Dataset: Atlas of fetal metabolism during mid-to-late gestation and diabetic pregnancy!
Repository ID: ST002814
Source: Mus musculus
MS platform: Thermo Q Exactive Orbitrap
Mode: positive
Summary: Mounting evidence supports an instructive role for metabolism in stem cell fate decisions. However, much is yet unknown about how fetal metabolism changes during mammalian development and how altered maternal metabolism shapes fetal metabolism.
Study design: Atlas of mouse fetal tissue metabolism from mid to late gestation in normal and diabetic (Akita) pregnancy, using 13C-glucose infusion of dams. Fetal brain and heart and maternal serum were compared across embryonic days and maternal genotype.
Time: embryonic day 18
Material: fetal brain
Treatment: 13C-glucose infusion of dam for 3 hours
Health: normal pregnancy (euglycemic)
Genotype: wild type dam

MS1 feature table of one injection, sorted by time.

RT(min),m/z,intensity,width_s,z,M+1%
22.99,210.185,3.5e4,20,-,-
22.99,188.957,3.4e4,27,-,-
22.99,190.957,3.1e4,24,-,-
22.99,370.232,2.9e4,27,-,-
22.99,180.101,2.7e4,27,-,-
22.99,214.216,2.4e4,13,-,-
22.99,241.085,2.2e4,20,-,-
22.99,242.247,2.1e4,17,-,-
22.99,226.122,2.0e4,17,-,-
22.99,284.293,1.8e4,30,-,-
22.99,225.195,1.8e4,23,-,-
22.99,230.117,1.7e4,27,-,-
22.99,144.138,1.7e4,30,-,-
22.99,165.102,1.6e4,23,-,-
22.99,156.138,1.6e4,27,-,-
22.99,154.122,1.4e4,27,-,-
22.99,201.159,1.3e4,30,-,-
22.99,163.075,1.3e4,34,-,-
22.99,208.169,1.3e4,16,-,-
22.99,168.138,9.8e3,52,-,-
23.05,169.133,7.0e4,30,-,-
23.05,236.200,2.5e4,13,-,-
23.05,433.355,1.7e4,17,-,-
23.05,162.091,1.5e4,24,-,-
23.05,250.987,1.4e4,13,-,-
23.11,220.132,1.1e5,20,1,13
23.11,202.122,9.4e4,17,-,-
23.11,132.076,2.4e4,120,-,-
23.11,181.169,1.7e4,14,-,-
23.11,195.185,1.7e4,14,-,-
23.11,164.107,8.7e3,21,-,-
23.16,158.096,4.1e4,21,-,-
23.16,226.158,2.0e4,17,-,-
23.16,219.148,9.1e3,64,-,-
23.16,285.289,6.3e3,14,-,-
23.16,147.055,6.2e3,21,-,-
23.22,218.211,7.5e4,21,-,-
23.22,122.060,4.9e4,28,-,-
23.22,144.080,2.0e4,21,-,-
23.22,184.169,1.8e4,35,-,-
23.22,138.066,1.8e4,55,-,-
23.22,195.112,1.3e4,21,-,-
23.28,198.055,1.1e4,18,-,-
23.34,112.050,4.8e3,25,-,-
23.34,258.278,4.7e3,18,-,-
23.40,136.112,1.0e4,38,-,-
23.40,111.080,4.4e3,28,-,-
23.46,217.081,4.9e3,83,-,-
23.46,187.143,4.1e3,65,-,-
23.52,169.001,1.3e4,121,-,-
23.52,151.032,6.7e3,18,-,-
23.52,298.345,6.5e3,36,-,-
23.63,186.952,1.5e4,166,-,-
23.63,196.012,1.4e4,146,-,-
23.63,270.314,8.1e3,47,-,-
23.63,170.997,5.6e3,100,-,-
23.63,183.017,4.8e3,79,-,-
23.63,139.987,4.2e3,69,-,-
23.63,155.142,3.9e3,25,-,-
23.70,180.981,2.0e4,143,-,-
23.70,147.076,1.8e4,127,-,-
23.70,216.978,7.5e3,147,-,-
23.70,156.990,5.9e3,40,-,-
23.76,178.986,5.0e4,139,-,-
23.76,196.016,1.8e4,22,-,-
23.76,212.071,9.6e3,61,-,-
23.76,188.947,6.3e3,104,-,-
23.76,366.072,6.2e3,97,-,-
23.76,196.125,3.6e3,40,-,-
23.76,185.128,3.5e3,15,-,-
23.82,154.990,5.0e4,25,-,-
23.82,242.283,2.6e4,50,1,19
23.82,200.967,2.5e4,178,-,-
23.82,214.252,2.1e4,61,-,-
23.82,214.983,1.9e4,199,-,-
23.82,164.970,1.1e4,149,-,-
23.82,113.964,9.9e3,29,-,-
23.82,126.022,5.2e3,58,-,-
23.82,183.992,4.5e3,44,-,-
23.88,202.963,9.7e3,154,-,-
23.88,212.024,8.1e3,193,-,-
23.88,391.959,6.7e3,154,-,-
23.88,196.994,6.0e3,126,-,-
23.88,138.091,4.3e3,47,-,-
23.88,177.085,4.1e3,14,-,-
23.94,373.023,4.3e3,61,-,-
23.94,361.174,3.9e3,43,-,-
24.00,209.012,5.5e3,104,-,-
24.12,244.262,5.4e3,40,-,-
24.12,216.941,4.6e3,72,-,-
24.12,393.284,4.2e3,54,-,-
24.18,193.001,1.1e5,136,1,6
24.18,210.028,1.5e4,164,-,-
24.18,198.008,6.4e3,122,-,-
24.18,322.035,6.2e3,104,-,-
24.18,181.014,6.1e3,108,-,-
24.24,181.996,9.8e3,139,-,-
24.30,239.128,6.6e3,252,-,-
24.30,219.195,5.3e3,111,-,-
24.30,200.172,5.0e3,210,-,-
24.30,211.096,4.3e3,25,-,-
24.30,199.132,4.1e3,65,-,-
24.30,229.179,4.1e3,22,-,-
24.36,207.017,1.6e4,140,-,-
24.36,223.168,5.6e3,150,-,-
24.36,254.149,4.5e3,68,-,-
24.36,192.138,4.0e3,36,-,-
24.36,111.080,3.8e3,22,-,-
24.42,323.168,5.1e3,203,-,-
24.42,180.113,3.7e3,32,-,-
24.48,157.133,3.6e3,29,-,-
24.54,193.143,5.0e3,262,-,-
24.54,294.132,3.9e3,43,-,-
24.66,241.144,4.7e3,111,-,-
24.66,452.393,4.3e3,139,-,-
24.66,319.165,4.2e3,25,-,-
24.66,134.071,3.8e3,32,-,-
24.72,212.063,1.1e4,39,-,-
24.72,112.050,3.9e3,39,-,-
24.78,199.096,4.3e3,65,-,-
24.84,268.153,4.8e3,208,-,-
24.84,309.179,4.7e3,61,-,-
24.90,205.143,4.9e3,192,-,-
24.90,198.148,4.6e3,122,-,-
24.90,245.210,4.5e3,75,-,-
24.96,152.070,5.0e3,29,-,-
24.96,136.105,4.8e3,231,-,-
24.96,210.185,4.6e3,25,-,-
24.96,190.116,4.1e3,29,-,-
24.96,155.070,3.9e3,46,-,-
25.02,161.117,4.6e3,83,-,-
25.02,269.210,4.6e3,21,-,-
25.07,212.059,2.6e4,43,-,-
25.07,194.153,1.4e4,50,-,-
25.07,212.075,1.2e4,43,-,-
25.07,409.243,1.0e4,103,-,-
25.07,171.172,9.9e3,214,-,-
25.07,171.120,9.6e3,46,-,-
25.07,394.044,9.4e3,184,-,-
25.07,258.278,8.4e3,46,-,-
25.07,230.130,7.7e3,36,-,-
25.07,468.387,6.4e3,21,-,-
25.07,305.250,6.4e3,64,-,-
25.07,137.024,6.3e3,96,-,-
25.07,408.367,6.2e3,147,-,-
25.07,324.143,6.1e3,43,-,-
25.07,177.085,6.1e3,72,-,-
25.07,155.081,5.9e3,64,-,-
25.07,209.153,5.9e3,214,-,-
25.07,167.081,5.8e3,36,-,-
25.07,342.168,5.8e3,90,-,-
25.07,211.143,5.7e3,157,-,-
25.07,215.138,5.7e3,53,-,-
25.07,243.194,5.6e3,217,-,-
25.07,280.153,5.5e3,46,-,-
25.07,143.070,5.4e3,43,-,-
25.07,113.060,5.4e3,154,-,-
25.07,241.215,5.2e3,39,-,-
25.07,241.179,5.1e3,93,-,-
25.07,251.199,5.1e3,93,-,-
25.07,135.080,4.8e3,150,-,-
25.07,371.314,4.7e3,36,-,-
25.07,195.113,4.7e3,57,-,-
25.07,187.143,4.6e3,50,-,-
25.07,173.128,4.5e3,43,-,-
25.13,159.149,8.4e3,207,-,-
25.13,145.985,3.9e3,46,-,-
25.25,393.284,4.0e3,14,-,-
25.31,171.104,5.5e3,64,-,-
25.31,247.226,5.3e3,186,-,-
25.31,195.137,4.6e3,89,-,-
25.37,230.247,5.6e4,46,1,15
25.37,229.126,5.1e3,202,-,-
25.43,242.138,3.7e3,14,-,-
25.49,212.130,2.4e4,28,-,-
25.49,242.283,4.8e3,39,-,-
25.55,201.148,4.6e3,42,-,-
25.61,304.298,1.5e4,50,-,-
25.61,199.132,4.5e3,35,-,-
25.61,269.210,4.3e3,50,-,-
25.67,180.113,4.3e3,46,-,-
25.73,212.179,1.9e4,32,-,-
25.73,171.104,7.2e3,78,-,-
25.73,240.135,4.4e3,32,-,-
25.73,138.091,4.4e3,71,-,-
25.73,515.985,4.0e3,35,-,-
25.78,212.011,2.5e4,81,-,-
25.78,232.190,4.7e3,129,-,-
25.78,280.153,4.7e3,25,-,-
25.78,346.030,3.8e3,25,-,-
25.84,341.217,6.7e3,159,-,-
25.84,294.132,4.8e3,89,-,-
25.84,192.138,4.5e3,39,-,-
25.84,211.096,4.5e3,50,-,-
25.90,257.098,4.7e3,107,-,-
25.90,218.110,4.2e3,32,-,-
25.96,202.216,2.4e4,43,-,-
25.96,212.065,6.7e3,29,-,-
25.96,468.387,4.1e3,39,-,-
26.02,228.268,8.5e3,92,-,-
